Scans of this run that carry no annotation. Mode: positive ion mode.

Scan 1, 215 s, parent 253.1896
50.9157 4
113.0597 5
123.0416 12
123.0810 5
137.0572 5
149.0597 10
163.0757 9
175.1350 5
197.1169 6
253.1892 100

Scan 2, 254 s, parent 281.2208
55.9115 3
82.9450 4
90.9526 3
90.9769 5
105.0338 2
109.1478 3
140.8988 3
146.0607 3
224.0947 4
225.1026 7
239.1181 9
281.2205 100

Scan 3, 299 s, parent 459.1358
90.9767 12
91.8929 8
110.0958 8
113.1125 7
119.0857 36
162.0316 7
185.1863 8
197.0946 7
210.2011 8
290.7249 7
323.1598 100
324.1641 23
429.9863 9

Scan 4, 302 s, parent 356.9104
59.0410 4
83.0859 5
89.0600 5
90.9768 100
93.0053 4
127.9876 5
134.0003 5
220.9351 54
288.9226 26
327.6819 5
328.8608 6

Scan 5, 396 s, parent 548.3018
119.0858 100
120.0891 10
133.0650 14
135.0808 3
263.1284 5

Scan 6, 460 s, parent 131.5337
78.9992 4
85.0762 19
88.0044 100
89.0021 42
97.0097 39
98.0074 15
100.0139 4
111.0204 3
115.9643 39
116.9720 5
117.9596 15

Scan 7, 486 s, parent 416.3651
122.0728 3
150.0679 20
151.0757 100
152.0787 6
152.0842 8
177.0914 7
191.1069 24
205.1229 4
416.3655 40

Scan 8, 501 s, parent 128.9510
77.9991 17
82.0141 4
84.0810 5
86.0066 8
86.9559 8
86.9641 6
87.0042 100
88.9528 35
96.0094 6
100.0245 12
105.0034 8
106.9633 5
111.9685 6
112.9670 7
113.9639 74
118.0350 7
128.9510 3

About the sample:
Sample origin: Mus musculus
Mass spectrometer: Q Exactive
Study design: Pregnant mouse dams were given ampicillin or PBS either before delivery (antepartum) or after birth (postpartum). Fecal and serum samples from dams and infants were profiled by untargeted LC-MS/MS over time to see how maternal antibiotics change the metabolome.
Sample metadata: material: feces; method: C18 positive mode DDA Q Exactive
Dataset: Maternal Infant Mouse Antibiotics
